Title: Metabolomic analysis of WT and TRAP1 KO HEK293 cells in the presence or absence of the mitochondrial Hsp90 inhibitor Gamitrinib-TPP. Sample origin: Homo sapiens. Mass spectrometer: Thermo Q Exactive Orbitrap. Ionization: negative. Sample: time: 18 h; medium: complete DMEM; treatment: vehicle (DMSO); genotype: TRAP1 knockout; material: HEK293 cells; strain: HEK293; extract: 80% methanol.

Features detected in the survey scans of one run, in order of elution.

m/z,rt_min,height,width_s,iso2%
368.036,12.24,4.2e4,5,-
376.002,12.24,3.5e4,6,-
190.015,12.24,3.4e4,25,-
174.100,12.26,2.7e5,14,-
196.023,12.26,2.3e5,11,-
151.040,12.26,5.4e4,66,-
325.045,12.26,4.4e4,10,-
194.988,12.26,4.0e4,57,-
138.988,12.26,3.2e4,45,-
312.823,12.26,2.4e4,8,-
207.044,12.28,1.0e5,13,-
393.053,12.28,9.2e4,8,-
199.170,12.28,8.8e4,174,-
440.072,12.28,4.3e4,6,-
169.087,12.28,4.1e4,65,-
273.966,12.28,3.8e4,11,-
451.022,12.28,3.7e4,5,-
70.030,12.28,3.2e4,11,-
412.073,12.28,2.9e4,7,-
157.014,12.28,2.7e4,19,-
152.072,12.28,2.6e4,7,-
243.042,12.30,2.4e5,20,-
315.981,12.30,8.3e4,8,-
418.090,12.30,5.9e4,7,-
142.026,12.30,5.9e4,35,-
142.015,12.30,5.8e4,49,-
237.055,12.30,5.1e4,14,-
256.992,12.30,5.0e4,56,-
185.057,12.30,4.1e4,14,-
374.002,12.30,3.7e4,5,-
144.981,12.30,3.0e4,16,-
407.059,12.32,2.3e5,10,-
156.999,12.32,1.9e5,490,-
128.010,12.32,1.7e5,440,-
253.050,12.32,1.6e5,17,-
135.045,12.32,1.4e5,24,-
429.040,12.32,6.2e4,6,-
171.041,12.32,4.6e4,50,-
604.091,12.32,4.2e4,5,-
174.053,12.34,1.8e5,17,-
346.055,12.34,9.5e4,12,-
156.067,12.34,8.8e4,444,-
131.071,12.34,7.8e4,490,-
640.081,12.34,6.5e4,5,-
521.022,12.34,4.2e4,6,-
476.059,12.34,4.1e4,11,-
275.989,12.34,2.8e4,7,-
385.077,12.36,2.8e5,10,-
454.078,12.36,1.2e5,12,-
210.016,12.36,1.2e5,15,-
179.014,12.36,1.1e5,64,-
174.060,12.36,1.0e5,10,-
618.099,12.36,9.6e4,9,-
197.097,12.36,5.1e4,80,-
161.036,12.36,3.6e4,14,-
185.155,12.36,3.5e4,38,-
122.033,12.36,3.3e4,12,-
152.047,12.36,3.1e4,12,-
596.114,12.36,3.1e4,6,-
140.012,12.38,1.1e5,29,-
115.023,12.38,8.5e4,19,-
174.022,12.38,7.0e4,16,-
151.061,12.38,4.7e4,201,-
111.031,12.38,3.8e4,13,-
267.987,12.38,3.7e4,15,-
211.026,12.40,3.1e5,15,-
289.995,12.40,2.1e5,12,-
154.015,12.40,8.9e4,84,-
665.119,12.40,5.6e4,12,-
313.044,12.40,5.5e4,12,-
168.030,12.40,4.1e4,30,-
193.015,12.40,3.7e4,11,-
118.041,12.40,3.5e4,25,-
96.020,12.40,3.0e4,16,-
323.029,12.42,1.7e5,17,-
122.025,12.42,1.2e5,24,-
311.977,12.42,5.6e4,15,-
403.054,12.42,4.9e4,10,-
501.031,12.42,4.7e4,7,-
134.028,12.42,4.6e4,17,-
393.095,12.42,4.0e4,13,-
222.058,12.42,3.8e4,16,-
643.137,12.42,3.1e4,6,-
301.027,12.42,2.9e4,7,-
182.046,12.42,2.9e4,24,-
654.088,12.44,2.9e5,13,-
843.154,12.44,1.9e5,10,-
865.137,12.44,1.6e5,11,-
109.041,12.44,1.5e5,436,-
499.042,12.44,7.7e4,12,-
135.031,12.44,6.1e4,27,-
679.174,12.44,6.0e4,11,-
189.040,12.44,5.2e4,29,-
519.041,12.44,4.4e4,16,-
219.175,12.44,3.5e4,24,-
183.103,12.44,2.9e4,26,-
887.119,12.46,7.9e4,10,-
481.031,12.46,6.6e4,12,-
91.030,12.46,5.6e4,52,-
140.047,12.46,3.5e4,23,-
154.995,12.46,3.5e4,17,-
291.084,12.46,3.0e4,9,-
120.012,12.46,2.5e4,11,-
273.038,12.48,2.7e5,15,-
469.133,12.48,1.8e5,18,-
676.073,12.48,1.2e5,15,-
247.984,12.48,1.2e5,17,-
459.021,12.48,6.0e4,12,-
210.110,12.48,4.6e4,5,-
139.051,12.48,4.3e4,56,-
698.055,12.48,4.3e4,7,-
184.062,12.48,4.0e4,58,-
185.118,12.48,3.3e4,20,-
117.031,12.48,3.0e4,34,-
201.017,12.48,2.6e4,10,-
380.027,12.50,1.9e5,9,-
637.064,12.50,9.3e4,12,-
335.157,12.50,9.0e4,15,-
150.002,12.50,9.0e4,438,-
337.000,12.50,5.7e4,14,-
487.010,12.50,4.0e4,13,-
314.003,12.50,3.7e4,17,-
120.032,12.50,3.6e4,29,-
248.957,12.50,3.0e4,5,-
84.009,12.50,2.7e4,7,-
307.151,12.52,1.6e5,15,-
465.028,12.52,1.2e5,17,-
112.052,12.52,1.1e5,52,-
391.058,12.52,1.1e5,11,-
239.035,12.52,1.0e5,11,-
365.983,12.52,9.7e4,11,-
817.125,12.52,8.0e4,10,-
504.000,12.52,7.7e4,12,-
261.109,12.52,7.3e4,11,-
198.958,12.52,6.1e4,9,-
294.083,12.52,5.5e4,12,-
517.112,12.52,5.4e4,15,-
351.016,12.52,5.0e4,10,-
391.021,12.52,5.0e4,30,-
186.041,12.52,5.0e4,21,-
659.046,12.52,4.7e4,9,-
165.031,12.52,3.8e4,64,-
269.996,12.52,3.8e4,7,-
638.133,12.52,3.5e4,5,-
327.999,12.52,3.3e4,17,-
155.035,12.52,3.2e4,65,-
309.988,12.52,3.0e4,16,-
314.014,12.54,2.1e5,22,-
260.089,12.54,1.9e5,12,-
338.989,12.54,1.8e5,11,-
839.110,12.54,1.1e5,10,-
861.093,12.54,6.6e4,9,-
396.017,12.54,5.4e4,7,-
264.979,12.54,4.3e4,6,-
398.956,12.54,4.3e4,9,-
248.984,12.54,3.9e4,16,-
402.008,12.54,3.4e4,6,-
304.061,12.54,3.2e4,7,-
606.142,12.54,3.2e4,10,-
220.887,12.54,3.1e4,44,-
128.030,12.54,2.6e4,15,-
247.039,12.56,3.0e5,10,-
233.078,12.56,1.6e5,11,-
194.013,12.56,1.3e5,10,-
684.061,12.56,9.1e4,11,-
383.994,12.56,8.2e4,10,-
606.118,12.56,8.2e4,10,-
606.128,12.56,7.6e4,13,-
272.883,12.56,6.5e4,9,-
183.041,12.56,5.8e4,20,-
417.038,12.56,4.9e4,6,-
202.036,12.56,3.8e4,12,-
201.052,12.56,3.7e4,12,-
185.057,12.56,2.7e4,7,-
342.956,12.58,2.7e5,9,-
194.906,12.58,2.6e5,11,-
420.934,12.58,1.8e5,9,-
208.935,12.58,1.8e5,9,-
136.991,12.58,1.7e5,398,-
402.923,12.58,1.6e5,9,-
269.941,12.58,1.1e5,9,-
336.899,12.58,7.3e4,6,-
210.932,12.58,7.1e4,7,-
247.968,12.58,6.6e4,9,-
124.991,12.58,6.5e4,44,-
448.004,12.58,6.3e4,11,-
173.009,12.58,5.3e4,15,-
339.200,12.58,4.0e4,16,-
498.911,12.58,3.5e4,5,-
250.994,12.58,3.2e4,5,-
118.970,12.58,2.5e4,9,-
363.983,12.61,3.2e5,8,-
303.035,12.61,2.6e5,14,-
306.989,12.61,2.4e5,8,-
95.976,12.61,1.7e5,42,-
246.073,12.61,1.7e5,8,-
497.102,12.61,1.4e5,10,-
219.062,12.61,1.4e5,8,-
193.035,12.61,1.0e5,14,-
145.062,12.61,9.6e4,22,-
232.925,12.61,8.5e4,8,-
223.020,12.61,8.3e4,12,-
270.968,12.61,8.2e4,6,-
351.969,12.61,8.0e4,18,-
159.030,12.61,6.8e4,19,-
441.961,12.61,5.4e4,5,-
204.051,12.61,5.3e4,10,-
195.906,12.61,4.6e4,11,-
384.912,12.61,3.7e4,6,-
149.024,12.61,3.6e4,25,-
196.002,12.61,2.9e4,10,-
360.016,12.63,2.9e5,9,-
319.037,12.63,2.7e5,8,-
348.912,12.63,2.0e5,5,-
329.988,12.63,1.9e5,8,-
146.028,12.63,1.8e5,24,-
253.924,12.63,1.4e5,5,-
231.028,12.63,1.4e5,11,-
224.023,12.63,1.3e5,13,-
192.014,12.63,1.0e5,30,-
260.976,12.63,9.3e4,8,-
166.015,12.63,9.0e4,15,-
367.972,12.63,6.4e4,8,-
252.019,12.63,5.5e4,13,-
265.148,12.63,3.6e4,20,-
100.986,12.63,3.3e4,10,-
151.521,12.63,3.2e4,9,-
445.053,12.63,2.4e4,11,-
308.006,12.65,2.5e5,10,-
329.951,12.65,2.0e5,5,-
374.847,12.65,1.8e5,4,-
726.043,12.65,1.2e5,6,-
315.879,12.65,1.2e5,5,-
298.932,12.65,9.5e4,5,-
241.060,12.65,8.5e4,14,-
427.964,12.65,7.9e4,6,-
381.043,12.65,5.5e4,9,-
399.010,12.65,4.9e4,8,-
113.061,12.65,3.8e4,13,-
347.040,12.65,3.0e4,8,-
405.983,12.67,1.9e5,6,-
332.891,12.67,1.8e5,5,-
255.913,12.67,1.6e5,6,-
392.857,12.67,1.6e5,5,-
272.924,12.67,1.3e5,5,-
256.910,12.67,1.2e5,5,-
296.869,12.67,1.1e5,5,-
481.090,12.67,8.9e4,6,-
704.061,12.67,7.2e4,8,-
256.918,12.67,6.5e4,6,-
261.028,12.67,6.3e4,14,-
525.941,12.67,5.8e4,5,-
406.902,12.67,5.6e4,9,-
356.862,12.67,5.5e4,5,-
503.959,12.67,5.3e4,6,-
156.936,12.67,4.0e4,5,-
89.027,12.67,2.9e4,19,-
154.026,12.67,2.7e4,30,-
364.944,12.69,1.3e5,6,-
523.999,12.69,1.2e5,8,-
288.999,12.69,1.2e5,21,-
154.975,12.69,7.5e4,17,-
106.041,12.69,7.2e4,42,-
272.018,12.69,7.0e4,14,-
329.005,12.69,5.3e4,8,-
296.895,12.69,4.4e4,52,-
185.082,12.69,4.3e4,60,-
138.980,12.69,4.0e4,19,-
96.966,12.71,3.0e5,8,-
402.995,12.71,1.4e5,8,-
245.007,12.71,8.6e4,17,-
96.960,12.71,7.3e4,8,-
214.996,12.71,5.9e4,10,-
184.986,12.71,5.1e4,30,-
140.994,12.71,2.8e4,49,-
176.928,12.73,1.3e5,6,-
424.966,12.73,7.7e4,11,-
96.965,12.73,5.0e4,25,-
209.013,12.73,4.6e4,25,-
216.013,12.73,3.6e4,8,-
144.042,12.73,2.8e4,17,-
560.803,12.73,2.4e4,8,-
289.991,12.75,9.1e4,18,-
164.957,12.75,4.6e4,25,-
179.976,12.75,4.2e4,51,-
221.066,12.75,3.1e4,39,-
198.918,12.78,2.9e5,51,-
189.052,12.78,2.3e5,18,-
398.886,12.78,1.1e5,14,-
308.058,12.78,5.2e4,14,-
254.959,12.78,4.9e4,23,-
244.005,12.78,4.8e4,13,-
363.125,12.78,2.6e4,6,-
134.943,12.80,3.1e5,26,-
73.030,12.80,2.6e5,97,-
608.839,12.80,1.3e5,25,-
586.857,12.80,1.3e5,13,-
385.972,12.80,1.2e5,17,-
706.822,12.80,7.7e4,13,-
139.980,12.80,6.5e4,21,-
684.840,12.80,5.0e4,8,-
397.890,12.80,3.7e4,9,-
73.233,12.80,3.6e4,19,-
238.981,12.80,3.0e4,6,-
140.977,12.82,2.7e5,15,-
158.925,12.82,2.4e5,19,-
135.045,12.82,1.4e5,14,-
232.902,12.82,1.1e5,54,-
652.762,12.82,8.6e4,18,-
197.895,12.82,8.3e4,28,-
496.863,12.82,7.4e4,15,-
392.905,12.82,5.5e4,17,-
538.819,12.82,4.9e4,28,-
180.977,12.82,3.4e4,13,-
289.999,12.82,3.4e4,15,-
187.002,12.82,2.9e4,18,-
193.953,12.84,2.4e5,38,-
176.929,12.84,1.1e5,9,-
612.807,12.84,5.8e4,12,-
139.938,12.84,5.5e4,36,-
728.804,12.84,5.4e4,27,-
526.833,12.84,5.2e4,29,-
176.925,12.84,4.4e4,17,-
142.975,12.84,3.9e4,8,-
322.045,12.84,3.5e4,13,-
156.013,12.84,3.5e4,45,-
804.803,12.84,3.2e4,8,-
96.961,12.86,2.0e5,5,-
280.036,12.86,8.0e4,23,-
144.111,12.86,6.4e4,53,-
175.025,12.86,6.4e4,17,-
404.053,12.86,6.0e4,22,-
611.805,12.86,4.9e4,12,-
828.748,12.86,3.6e4,17,-
198.959,12.86,3.4e4,21,-
826.784,12.86,3.4e4,21,-
122.966,12.86,2.9e4,18,-
181.018,12.86,2.7e4,10,-
97.974,12.88,8.4e4,25,-
554.781,12.88,3.8e4,25,-
178.884,12.88,3.2e4,22,-
162.031,12.88,2.9e4,10,-
155.021,12.88,2.8e4,44,-
454.976,12.90,1.2e5,19,-
730.768,12.90,4.9e4,25,-
489.994,12.90,4.2e4,12,-
512.862,12.90,3.2e4,22,-
113.025,12.93,1.8e5,398,-
330.879,12.93,9.8e4,47,-
154.928,12.93,8.1e4,122,-
583.795,12.93,3.6e4,17,-
124.052,12.93,3.4e4,46,-
232.925,12.93,3.2e4,14,-
119.031,12.93,2.7e4,57,-
160.062,12.93,2.6e4,10,-
162.956,12.95,4.7e4,39,-
409.145,12.95,4.7e4,23,-
194.965,12.95,3.0e4,18,-
154.995,12.95,2.8e4,26,-
274.913,12.95,2.8e4,27,-
195.019,12.97,5.4e4,17,-
142.026,12.97,4.2e4,126,-
167.046,12.97,3.4e4,52,-
329.951,12.97,3.2e4,12,-
378.981,12.97,2.6e4,13,-
260.026,12.99,1.3e5,21,-
632.787,12.99,1.3e5,34,-
289.115,12.99,7.7e4,12,-
160.025,12.99,7.5e4,17,-
116.044,12.99,5.4e4,399,-
681.778,12.99,3.6e4,12,-
476.958,12.99,3.5e4,18,-
192.023,12.99,3.4e4,31,-
140.047,12.99,3.2e4,56,-
478.921,12.99,2.8e4,12,-
572.792,13.01,6.2e4,26,-
423.161,13.01,4.8e4,21,-
91.030,13.01,3.9e4,56,-
674.746,13.01,3.1e4,31,-
156.925,13.01,3.0e4,24,-
432.857,13.03,2.2e5,35,-
428.857,13.03,1.0e5,38,-
630.824,13.03,1.0e5,40,-
436.828,13.03,8.6e4,39,-
197.012,13.03,4.5e4,27,-
574.937,13.03,3.4e4,13,-
474.813,13.06,1.6e5,25,-
135.045,13.06,1.3e5,262,-
96.975,13.06,8.8e4,9,-
335.879,13.06,8.3e4,38,-
194.961,13.06,6.2e4,12,-
492.823,13.06,4.5e4,20,-
395.846,13.06,4.3e4,26,-
752.753,13.06,3.6e4,21,-
194.901,13.06,3.3e4,30,-
117.031,13.06,2.8e4,27,-
84.009,13.06,2.6e4,17,-
128.040,13.06,2.5e4,10,-
96.973,13.08,2.6e5,21,-
248.973,13.08,3.4e4,30,-
